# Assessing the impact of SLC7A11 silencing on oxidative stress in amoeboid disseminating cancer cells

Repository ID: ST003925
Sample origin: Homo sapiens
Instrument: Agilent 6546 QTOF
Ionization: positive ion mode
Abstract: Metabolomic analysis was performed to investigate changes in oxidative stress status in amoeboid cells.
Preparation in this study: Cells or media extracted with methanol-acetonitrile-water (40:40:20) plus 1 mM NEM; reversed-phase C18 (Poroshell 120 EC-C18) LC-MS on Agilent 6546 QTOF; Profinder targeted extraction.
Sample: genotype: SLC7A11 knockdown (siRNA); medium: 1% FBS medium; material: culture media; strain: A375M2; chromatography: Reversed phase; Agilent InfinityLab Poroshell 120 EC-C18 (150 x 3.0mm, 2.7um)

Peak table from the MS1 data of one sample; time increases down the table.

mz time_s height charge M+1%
1070.151 775 1.4e4 - -
951.140 775 1.3e4 - -
1221.743 775 1.3e4 - -
1225.170 775 1.2e4 1 46
1225.309 775 1.1e4 - -
1225.741 775 1.1e4 - -
1426.058 775 1.1e4 - -
1072.536 775 1.1e4 - -
1074.282 775 1.1e4 - -
1429.385 775 1.1e4 - -
1228.022 775 1.0e4 - -
1072.153 775 9.9e3 2 95
1426.556 775 9.2e3 - -
1069.167 775 9.2e3 - -
1074.406 775 8.9e3 - -
1074.522 775 8.7e3 - -
1225.892 775 8.3e3 - -
1223.058 775 8.3e3 - -
1223.169 775 8.0e3 - -
1425.573 775 7.7e3 3 247
1455.193 775 7.5e3 - -
1247.183 775 7.3e3 - -
1074.154 775 7.1e3 - -
1227.440 775 6.9e3 - -
1226.041 775 6.7e3 - -
1227.455 775 6.6e3 - -
953.140 775 6.5e3 - -
1222.521 775 6.5e3 2 124
1430.035 775 6.2e3 - -
1432.209 775 6.1e3 2 110
1072.137 775 6.1e3 - -
950.476 775 5.7e3 - -
291.115 776 1.9e4 - -
1070.161 776 1.6e4 - -
1425.381 776 1.2e4 3 199
1072.405 776 1.2e4 - -
1225.184 776 1.1e4 1 49
1429.202 776 9.9e3 2 104
1227.599 776 9.6e3 - -
1069.151 776 9.6e3 - -
1426.538 776 9.2e3 - -
1429.549 776 8.8e3 - -
1074.389 776 8.5e3 - -
1429.886 776 8.4e3 - -
1247.601 776 8.3e3 - -
1225.758 776 8.1e3 - -
1227.881 776 8.0e3 - -
1247.314 776 8.0e3 - -
1454.854 776 6.7e3 2 110
1227.470 776 6.5e3 - -
1250.881 776 5.9e3 - -
1455.041 776 5.6e3 - -
581.163 777 2.0e4 1 33
1433.021 777 8.0e3 2 93
1247.886 777 7.6e3 - -
1247.472 777 6.7e3 - -
603.143 777 5.6e3 - -
1425.729 778 1.1e4 - -
1432.185 778 6.3e3 1 113
1221.909 779 1.1e4 - -
1243.312 779 7.3e3 - -
1446.209 779 6.2e3 - -
1240.323 780 1.9e4 - -
1240.337 780 1.4e4 - -
1239.895 780 1.4e4 1 51
1240.473 780 1.3e4 - -
1085.279 780 1.2e4 - -
1085.034 780 1.2e4 2 76
1240.604 780 1.1e4 - -
1239.747 780 1.0e4 1 62
1446.862 780 7.7e3 - -
1085.660 780 7.6e3 - -
964.926 780 6.5e3 - -
964.702 780 6.4e3 - -
1240.737 780 6.1e3 - -
1240.041 781 1.8e4 - -
1239.910 781 1.3e4 1 55
1085.159 781 1.2e4 - -
1240.058 781 1.2e4 - -
1085.043 781 1.1e4 2 82
1084.914 781 8.0e3 2 147
1446.557 781 7.6e3 - -
1446.889 781 7.1e3 - -
1450.367 781 5.8e3 - -
1240.186 782 1.7e4 - -
425.130 782 1.4e4 - -
1085.290 782 1.3e4 - -
1446.572 782 6.6e3 2 99
1239.610 782 5.8e3 - -
277.136 783 1.2e4 - -
1240.623 783 9.1e3 - -
1240.456 783 8.6e3 - -
1446.532 783 8.3e3 2 94
1239.763 783 7.6e3 1 85
1446.386 783 6.6e3 3 134
1245.731 783 5.6e3 - -
1446.880 784 8.2e3 - -
964.809 784 5.8e3 - -
1446.357 785 7.3e3 - -
371.234 788 2.3e4 - -
1258.049 789 6.3e3 - -
389.244 792 7.4e3 - -
1240.335 793 6.1e3 - -
118.918 800 1.3e4 - -
687.207 801 6.1e3 - -
338.151 803 1.2e4 - -
389.107 805 2.8e4 - -
346.252 806 3.1e4 - -
290.113 806 1.5e4 - -
269.131 807 9.0e3 - -
190.083 809 1.2e4 - -
306.176 809 7.0e3 - -
627.640 809 5.7e3 - -
371.234 811 2.7e4 - -
555.022 812 5.9e3 - -
214.014 813 9.2e3 - -
724.967 813 9.0e3 - -
1091.207 813 8.3e3 1 71
1425.301 813 8.3e3 1 77
420.053 813 6.0e3 - -
905.077 813 6.0e3 - -
735.138 814 3.9e4 1 39
358.124 814 3.4e4 - -
883.101 814 2.9e4 1 52
253.127 814 2.8e4 1 19
707.141 814 2.6e4 1 41
142.029 814 2.5e4 - -
1069.230 814 2.4e4 1 56
549.007 814 2.4e4 1 29
266.543 814 2.2e4 2 33
345.052 814 2.1e4 1 32
362.088 814 2.0e4 2 39
274.557 814 1.9e4 - -
346.084 814 1.9e4 2 55
251.111 814 1.6e4 - -
186.019 814 1.6e4 - -
1025.256 814 1.5e4 1 73
1375.325 814 1.4e4 1 91
494.133 814 1.4e4 - -
1063.214 814 1.3e4 1 71
213.135 814 1.3e4 - -
433.589 814 1.3e4 2 68
753.144 814 1.3e4 1 46
354.097 814 1.1e4 2 53
516.101 814 1.1e4 - -
1403.320 814 1.0e4 1 77
359.119 814 1.0e4 - -
217.060 814 9.9e3 - -
510.160 814 9.9e3 - -
347.083 814 9.4e3 - -
159.089 814 8.6e3 - -
204.003 814 8.5e3 - -
669.194 814 8.1e3 - -
301.063 814 7.9e3 - -
679.143 814 7.9e3 - -
1085.192 814 7.2e3 - -
163.004 814 6.7e3 - -
340.076 814 6.4e3 - -
1377.353 814 6.1e3 - -
238.023 814 6.1e3 - -
395.037 814 5.8e3 - -
1419.285 814 5.7e3 - -
239.075 815 2.7e4 - -
532.079 815 1.8e4 1 31
181.070 815 1.7e4 - -
433.614 815 1.3e4 2 57
153.997 815 1.1e4 - -
1091.214 815 9.5e3 1 62
198.950 815 8.0e3 - -
729.127 815 7.8e3 - -
130.063 815 7.7e3 - -
103.052 815 7.7e3 - -
533.034 815 7.3e3 - -
187.025 815 7.1e3 - -
138.020 815 7.1e3 - -
889.114 815 6.5e3 - -
1058.740 815 6.3e3 2 95
867.119 815 6.1e3 - -
159.009 815 5.7e3 - -
419.051 816 2.4e4 - -
367.125 816 2.1e4 1 24
291.110 816 7.8e3 - -
170.042 816 7.3e3 - -
403.072 816 6.8e3 - -
107.511 816 5.6e3 - -
320.154 818 1.9e4 - -
398.125 821 2.8e4 1 24
333.245 823 2.1e4 - -
266.168 830 1.6e4 - -
158.958 830 1.1e4 - -
472.216 831 1.1e4 - -
488.290 834 8.8e3 - -
471.212 836 3.5e4 - -
471.176 836 3.4e4 1 28
160.040 848 6.1e3 - -
709.186 849 1.7e4 1 57
353.111 849 9.5e3 - -
447.286 851 9.6e3 - -
289.136 854 6.6e3 - -
514.292 858 9.2e3 - -
